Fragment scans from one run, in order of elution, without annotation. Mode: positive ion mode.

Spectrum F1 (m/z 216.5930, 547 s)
m/z  intensidad
53.039  223
55.054  256
56.965  956
67.054  216
75.022  295
79.054  471
91.054  937
93.069  301
98.975  309
105.070  999
115.054  342
117.070  283
119.085  494
128.062  305
129.070  326
131.085  313
152.023  243
153.007  815

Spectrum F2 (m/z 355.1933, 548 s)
m/z  intensidad
53.038  155
55.054  257
56.965  174
67.054  381
69.070  161
79.054  289
81.070  209
91.054  419
93.070  216
95.085  186
98.975  301
105.070  284
115.055  182
116.986  182
128.062  206
134.996  395
153.007  999
231.090  219

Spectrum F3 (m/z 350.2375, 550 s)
m/z  intensidad
55.054  487
67.055  601
79.054  796
81.069  891
91.054  919
93.070  785
95.085  641
98.975  524
103.054  501
105.070  999
107.086  635
109.101  710
121.101  615
128.062  800
129.069  539
145.101  619
153.006  648
318.058  646

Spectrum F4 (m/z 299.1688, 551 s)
m/z  intensidad
67.054  149
79.054  119
81.070  109
91.054  264
93.070  99
105.070  154
107.049  265
115.054  155
121.029  168
124.015  163
128.062  169
129.070  114
141.070  99
167.034  380
212.047  128
257.044  132
258.052  999
286.047  406

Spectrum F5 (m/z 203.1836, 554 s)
m/z  intensidad
53.039  129
55.054  437
56.965  150
67.054  464
69.070  146
79.054  498
81.069  415
91.054  895
93.070  259
95.085  171
103.054  115
105.070  999
107.086  143
117.070  242
119.085  432
131.085  144
133.101  136
145.101  144

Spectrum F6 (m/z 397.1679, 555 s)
m/z  intensidad
55.018  121
67.054  71
69.070  99
79.054  97
81.070  208
89.038  140
91.054  182
103.054  125
115.054  219
117.070  79
128.062  999
129.069  464
141.070  69
145.065  86
152.062  67
155.060  271
157.065  202
165.070  85

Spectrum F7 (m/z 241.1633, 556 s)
m/z  intensidad
53.039  160
55.018  920
55.054  191
56.965  197
67.054  272
79.054  467
81.070  207
91.054  999
93.070  222
95.085  184
105.070  468
107.085  369
115.055  383
117.070  196
119.085  149
128.062  532
129.069  299
141.070  199

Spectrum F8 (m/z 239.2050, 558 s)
m/z  intensidad
55.054  224
67.054  380
69.070  260
71.049  79
79.054  744
81.070  448
91.054  729
93.070  525
95.085  379
105.070  969
106.073  88
107.085  999
108.089  97
109.101  279
119.085  365
121.101  187
133.101  156
147.117  211

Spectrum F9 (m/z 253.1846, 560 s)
m/z  intensidad
55.054  507
56.965  249
67.054  590
69.070  340
79.054  734
81.070  999
85.064  452
91.054  746
93.070  742
95.085  385
105.069  730
107.085  763
109.100  268
115.053  289
119.085  444
121.102  396
128.062  356
133.101  264

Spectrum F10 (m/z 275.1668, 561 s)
m/z  intensidad
55.054  453
67.054  430
79.054  419
81.069  314
91.054  999
93.070  670
95.085  430
105.070  859
107.085  420
117.070  297
119.085  796
131.085  561
133.101  275
142.077  321
143.085  304
145.101  320
159.117  408
194.020  701

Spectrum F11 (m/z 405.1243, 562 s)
m/z  intensidad
57.070  389
67.054  248
79.053  281
81.070  309
87.091  350
91.054  388
93.070  339
95.085  332
105.070  370
107.085  281
115.054  301
117.070  228
119.085  228
129.069  280
133.101  227
153.007  251
171.138  820
375.070  999

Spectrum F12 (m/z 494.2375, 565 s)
m/z  intensidad
55.018  270
67.054  207
79.054  276
81.070  323
91.054  878
98.975  999
105.070  212
115.054  537
116.986  334
128.062  368
129.070  296
134.996  309
141.070  405
153.007  281
153.069  220
155.085  270
249.080  319
267.090  303

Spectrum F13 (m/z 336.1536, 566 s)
m/z  intensidad
55.018  348
67.054  203
79.054  265
81.070  213
91.054  999
98.975  469
105.070  142
115.054  585
116.986  184
128.062  594
129.069  230
134.997  161
141.070  278
152.062  212
153.007  168
153.069  266
165.070  198
178.078  186

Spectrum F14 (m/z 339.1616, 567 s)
m/z  intensidad
55.018  189
56.964  172
67.054  245
79.054  237
81.070  234
91.054  627
98.975  442
115.054  490
116.986  185
128.062  466
129.069  219
134.996  368
141.070  294
153.007  999
153.069  217
155.084  169
165.070  206
178.077  177

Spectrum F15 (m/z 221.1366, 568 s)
m/z  intensidad
55.054  248
56.965  891
67.054  323
79.054  428
81.070  351
91.054  789
98.975  412
105.070  412
115.054  570
116.986  204
128.062  397
134.996  364
141.070  215
152.062  246
153.007  999
153.069  221
165.070  328
178.077  298

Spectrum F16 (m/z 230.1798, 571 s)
m/z  intensidad
55.054  591
56.965  999
59.049  825
67.054  335
70.065  643
79.054  459
81.070  234
83.073  444
86.060  553
91.054  634
98.975  298
103.054  225
105.069  210
115.054  421
128.062  328
129.069  203
152.023  205
153.007  636

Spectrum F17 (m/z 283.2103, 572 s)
m/z  intensidad
53.039  209
55.054  602
67.054  533
79.054  662
81.070  329
91.054  999
93.070  356
95.085  241
105.070  598
115.054  363
117.070  416
119.085  266
128.062  670
129.069  525
131.086  358
141.069  397
143.085  279
155.086  231

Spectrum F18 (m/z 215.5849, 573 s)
m/z  intensidad
53.039  154
55.054  171
56.965  999
65.038  128
67.054  168
74.931  167
75.023  144
79.054  132
81.070  133
91.054  313
93.069  119
105.070  169
115.054  187
118.041  108
128.062  206
129.069  134
134.012  117
152.022  146

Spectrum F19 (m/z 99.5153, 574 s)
m/z  intensidad
50.014  34
51.023  42
54.034  28
55.933  81
56.965  999
57.934  366
59.060  28
59.930  152
62.015  27
62.990  51
63.023  28
71.952  35
74.976  46
88.952  31
90.949  51
92.985  63
93.958  42
97.009  37

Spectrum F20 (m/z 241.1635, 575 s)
m/z  intensidad
53.038  195
56.965  211
57.033  217
67.054  209
79.054  380
81.070  198
91.054  999
103.054  192
105.070  249
115.054  735
117.070  180
128.062  826
129.069  409
141.070  507
152.062  185
153.069  311
155.085  199
165.070  359

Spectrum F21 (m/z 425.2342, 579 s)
m/z  intensidad
67.054  605
79.054  581
81.070  499
91.054  962
93.069  686
95.086  642
105.070  809
107.086  549
109.102  443
115.055  493
118.086  999
119.085  819
129.069  537
145.100  692
165.070  479
216.074  521
293.134  523
364.188  447

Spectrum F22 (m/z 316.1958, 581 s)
m/z  intensidad
53.039  149
55.018  255
55.054  400
56.049  533
56.965  550
60.044  206
65.038  565
67.054  885
77.038  163
79.054  316
81.070  274
91.054  934
103.054  163
105.070  185
109.101  332
115.054  270
126.128  999
128.062  267

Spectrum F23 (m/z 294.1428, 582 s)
m/z  intensidad
53.038  193
55.054  210
56.965  762
65.039  613
67.054  280
79.054  303
81.069  131
84.960  128
89.039  129
91.054  999
93.070  149
105.070  167
115.054  246
128.062  314
129.069  194
138.991  128
141.070  178
165.070  125

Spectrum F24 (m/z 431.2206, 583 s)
m/z  intensidad
55.054  156
56.965  431
65.039  428
67.054  243
69.070  146
79.054  197
91.054  999
92.057  117
93.070  131
95.085  127
105.070  119
107.086  251
119.086  545
129.069  125
135.080  258
138.992  175
231.090  203
243.090  160

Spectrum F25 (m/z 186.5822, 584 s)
m/z  intensidad
56.965  560
57.935  136
71.952  177
84.959  494
91.054  181
102.969  92
115.054  125
116.972  132
120.981  315
125.946  129
125.984  137
127.942  82
128.062  139
136.046  103
138.991  999
148.962  239
150.958  102
152.022  156

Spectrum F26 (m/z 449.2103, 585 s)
m/z  intensidad
55.018  403
55.055  596
79.054  416
81.070  382
91.054  795
93.069  590
95.084  486
98.975  396
105.069  692
109.100  405
115.054  398
119.085  611
128.061  369
129.070  374
141.070  396
143.085  353
145.101  467
153.006  999

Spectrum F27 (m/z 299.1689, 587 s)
m/z  intensidad
53.039  89
55.018  278
55.054  999
67.054  140
69.070  85
79.054  110
83.085  142
89.038  164
91.054  440
103.054  118
115.054  350
128.062  436
129.069  152
141.070  223
152.062  101
153.070  171
155.085  81
165.070  134

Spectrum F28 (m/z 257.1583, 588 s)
m/z  intensidad
53.002  209
53.039  173
55.018  181
55.054  342
67.054  178
79.054  228
81.033  218
91.054  822
103.054  150
105.070  235
115.054  815
116.060  142
128.062  999
129.069  262
141.070  536
153.070  250
155.060  151
165.070  137

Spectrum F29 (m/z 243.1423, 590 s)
m/z  intensidad
53.039  396
55.018  237
55.054  999
63.023  135
67.054  147
77.038  229
89.039  219
91.054  455
95.049  138
103.054  556
105.045  162
115.054  403
128.062  445
129.069  194
131.049  130
141.070  166
145.065  133
153.069  135

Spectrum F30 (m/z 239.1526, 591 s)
m/z  intensidad
53.039  211
55.018  255
55.054  565
65.038  203
67.054  274
79.054  334
91.054  999
103.054  197
115.054  720
128.062  813
129.069  300
141.070  511
152.062  285
153.070  416
154.077  198
155.085  224
165.070  381
167.085  199

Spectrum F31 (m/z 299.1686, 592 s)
m/z  intensidad
53.039  132
55.018  305
55.054  999
63.023  135
67.054  171
69.070  80
79.054  146
83.085  116
89.038  297
91.054  428
93.070  80
103.054  112
115.054  224
128.062  279
129.069  113
141.070  140
153.070  117
165.070  90

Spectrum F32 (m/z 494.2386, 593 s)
m/z  intensidad
67.054  371
69.070  288
79.054  272
81.069  341
91.055  433
93.069  278
95.086  314
98.976  278
105.070  330
107.085  290
109.101  397
120.081  373
121.101  286
129.070  380
133.100  243
145.102  249
153.007  999
159.117  256

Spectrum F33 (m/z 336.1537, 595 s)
m/z  intensidad
55.018  330
55.054  638
67.054  467
79.054  469
81.070  549
91.054  960
93.070  462
95.085  456
105.070  533
107.085  373
115.054  378
117.070  297
119.085  291
128.063  500
129.069  473
134.997  271
141.070  388
153.007  999

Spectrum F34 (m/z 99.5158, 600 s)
m/z  intensidad
55.936  63
56.965  999
57.935  676
58.961  44
59.061  41
59.930  209
60.931  32
62.927  21
62.990  67
71.952  80
74.975  53
86.006  33
88.022  53
89.962  46
90.947  32
92.986  56
93.956  77
94.941  30

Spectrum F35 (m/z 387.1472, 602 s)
m/z  intensidad
55.018  420
55.054  999
67.054  340
79.054  290
81.070  314
91.054  578
93.069  339
105.070  429
119.085  226
129.070  443
137.060  388
141.069  383
143.085  343
145.100  228
155.085  418
165.070  255
167.085  259
181.101  238

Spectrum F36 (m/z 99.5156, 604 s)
m/z  intensidad
51.940  49
54.937  38
55.934  54
56.050  28
56.965  999
57.935  785
59.060  48
59.930  324
61.928  55
62.990  29
71.952  58
74.976  65
88.022  32
90.948  42
92.985  43
93.956  107
95.951  29
97.008  51

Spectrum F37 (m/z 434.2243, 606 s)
m/z  intensidad
79.053  428
81.070  999
91.054  949
95.086  757
105.069  680
109.101  568
115.055  442
119.085  508
128.061  970
129.069  794
131.085  487
141.070  474
143.085  536
145.100  626
153.070  466
155.085  858
165.069  455
179.086  400

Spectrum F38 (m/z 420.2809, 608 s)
m/z  intensidad
55.054  265
57.070  365
67.054  248
79.054  229
81.070  285
91.054  296
93.070  239
95.085  266
105.070  334
117.070  191
119.085  185
129.070  260
131.086  250
143.085  207
145.101  242
155.086  225
171.138  999
389.088  580

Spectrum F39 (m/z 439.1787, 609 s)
m/z  intensidad
55.018  267
79.054  260
81.070  782
91.054  442
103.054  186
115.054  330
128.062  999
129.069  674
141.070  286
152.062  281
153.069  324
155.060  227
155.085  168
157.065  353
165.070  557
166.077  293
167.085  379
179.085  282

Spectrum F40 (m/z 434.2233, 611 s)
m/z  intensidad
55.018  379
79.054  331
81.070  999
91.054  548
115.054  298
128.062  793
129.069  744
141.070  322
143.085  216
152.062  323
153.070  421
155.085  302
157.065  354
165.070  573
166.078  301
167.085  420
178.077  196
179.085  384

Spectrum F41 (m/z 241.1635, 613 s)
m/z  intensidad
53.038  131
55.018  156
55.054  234
56.965  242
65.038  128
67.054  178
79.054  249
81.069  137
91.054  999
105.070  166
115.054  608
116.062  129
117.070  158
128.062  468
129.070  209
141.070  169
153.070  137
165.070  123

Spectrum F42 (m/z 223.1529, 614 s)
m/z  intensidad
53.038  150
55.054  415
56.965  167
67.054  619
69.070  379
79.054  579
81.070  714
91.054  927
93.070  484
95.086  432
105.070  999
106.073  141
107.085  290
109.102  135
117.069  136
119.085  511
121.101  132
133.101  202

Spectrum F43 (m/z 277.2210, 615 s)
m/z  intensidad
53.038  122
55.054  453
67.054  313
69.069  157
77.038  175
79.054  941
80.058  73
81.070  318
91.054  725
93.070  999
94.073  81
95.050  64
95.085  159
105.070  225
107.085  238
119.085  86
121.101  100
194.021  109

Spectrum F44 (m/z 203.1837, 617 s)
m/z  intensidad
53.038  173
55.054  340
56.965  293
67.054  221
69.070  176
79.054  443
81.070  298
84.960  253
91.054  887
93.069  275
105.070  999
115.053  180
117.070  273
119.085  331
130.076  141
131.086  237
138.990  527
145.101  232

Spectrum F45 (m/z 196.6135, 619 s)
m/z  intensidad
53.039  181
55.054  288
56.965  999
57.070  186
67.054  175
71.952  170
79.054  529
91.054  858
93.070  221
105.069  212
107.049  264
115.054  164
125.983  251
128.061  203
136.954  237
153.006  162
165.007  315
165.070  204

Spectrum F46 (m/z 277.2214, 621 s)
m/z  intensidad
53.039  183
55.054  465
67.054  448
69.070  186
77.038  113
79.054  999
80.058  73
81.069  329
91.054  679
93.070  908
95.049  68
95.085  163
105.045  82
105.070  175
107.086  215
119.085  78
121.101  76
194.021  116

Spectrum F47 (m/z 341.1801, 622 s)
m/z  intensidad
55.018  268
67.054  385
79.054  430
81.070  247
91.054  676
103.054  237
115.054  497
128.062  999
129.069  795
141.070  496
147.044  252
152.062  239
153.069  425
154.077  287
155.085  376
157.064  316
165.070  308
178.077  235

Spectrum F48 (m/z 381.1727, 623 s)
m/z  intensidad
55.018  358
67.054  192
79.054  239
81.070  222
91.054  999
105.070  218
115.054  456
117.069  230
128.062  731
129.069  435
141.070  481
142.076  169
152.062  245
153.069  410
154.077  235
155.085  347
165.069  266
178.078  238

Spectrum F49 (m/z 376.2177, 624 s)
m/z  intensidad
55.018  460
67.054  185
79.054  293
81.069  262
91.054  999
105.070  181
115.054  377
117.070  187
128.062  685
129.069  344
141.070  450
152.062  222
153.069  330
154.077  237
155.085  285
165.070  199
178.077  238
233.151  362

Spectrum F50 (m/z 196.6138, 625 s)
m/z  intensidad
45.034  279
51.940  317
55.054  348
56.964  659
57.935  264
79.054  468
81.069  308
91.054  999
95.048  269
105.071  351
107.050  449
115.054  394
118.942  456
128.062  318
136.953  632
152.061  321
153.070  322
165.070  577

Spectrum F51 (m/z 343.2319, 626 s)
m/z  intensidad
55.018  261
55.054  305
67.054  445
79.054  562
81.069  328
91.054  999
93.070  316
95.049  211
105.070  582
107.049  326
107.085  248
117.069  378
119.085  205
128.061  246
129.070  293
131.086  225
141.070  190
149.095  195

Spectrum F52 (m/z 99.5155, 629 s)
m/z  intensidad
55.934  97
56.049  47
56.965  828
57.934  999
59.060  148
59.930  559
61.927  116
62.989  34
64.030  27
71.951  101
88.024  32
90.947  62
92.986  90
93.954  154
94.944  33
95.951  92
95.997  27
97.010  37

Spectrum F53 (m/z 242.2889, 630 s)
m/z  intensidad
55.054  621
56.965  729
57.070  781
79.054  265
81.069  283
84.959  269
91.054  893
98.975  539
105.068  398
115.054  461
116.985  310
119.085  347
128.062  380
129.067  305
134.996  256
138.991  588
145.101  331
153.007  999

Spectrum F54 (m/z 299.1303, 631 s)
m/z  intensidad
55.018  354
55.054  999
67.054  327
79.054  318
81.070  346
89.037  214
91.054  788
93.070  264
105.070  435
107.085  244
115.054  679
117.070  216
128.062  806
129.068  352
141.070  496
153.069  328
165.070  234
256.072  251

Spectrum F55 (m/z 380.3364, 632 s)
m/z  intensidad
55.018  262
55.054  394
79.054  203
81.069  243
91.054  510
93.070  197
95.085  220
105.070  277
115.054  211
117.070  231
128.062  412
129.070  386
141.070  282
252.175  999
253.180  352
266.190  604
280.205  443
308.237  324

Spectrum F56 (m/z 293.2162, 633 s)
m/z  intensidad
55.018  264
55.054  955
56.964  326
57.070  306
67.054  683
69.070  538
79.054  740
81.070  746
91.054  896
93.070  613
95.085  836
105.070  749
107.049  287
107.086  296
109.101  415
115.054  307
119.086  406
128.062  999

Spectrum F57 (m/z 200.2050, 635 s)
m/z  intensidad
55.054  193
56.965  337
67.055  189
79.054  200
91.053  547
93.070  180
105.070  999
115.053  373
117.069  253
119.085  183
128.062  352
129.069  425
130.078  329
131.086  224
138.991  260
145.101  250
148.962  191
153.007  265

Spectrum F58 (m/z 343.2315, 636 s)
m/z  intensidad
55.054  477
67.054  575
69.069  415
79.054  527
81.070  608
91.054  999
93.069  667
95.085  427
98.975  413
105.069  911
107.085  378
117.071  382
128.062  441
129.069  349
131.085  369
133.101  310
141.070  329
153.006  377

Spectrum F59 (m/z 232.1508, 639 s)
m/z  intensidad
55.054  495
56.965  768
67.054  459
79.054  491
81.069  652
91.053  424
93.070  536
95.085  999
97.991  279
105.069  586
107.085  584
109.101  283
116.971  341
119.085  492
121.101  289
148.961  416
152.022  382
153.006  289

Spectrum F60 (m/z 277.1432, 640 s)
m/z  intensidad
55.054  224
67.054  282
69.069  117
79.054  172
81.070  300
91.054  196
93.070  376
95.085  202
105.070  321
107.085  196
109.101  90
119.086  175
166.025  125
194.021  999
195.024  96
198.115  110
201.044  83
219.056  254

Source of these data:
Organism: Psiadia lucida
Preparation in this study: Plant extracts in hexane or methanol; LC-MS/MS with collision energies of 20 and 40 eV; different injection volumes.
Study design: Dereplication of metabolites from the Madagascar endemic plant Psiadia lucida using LC-MS/MS and molecular networking. Extracts made with different solvents (hexane, methanol) were analysed, with MS/MS at different collision energies.
This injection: extract: methanol extract
Study: LC-MS/MS analysis of Psiadia lucida from Madagascar
Keywords: Psiadia, lucida, Madagascar
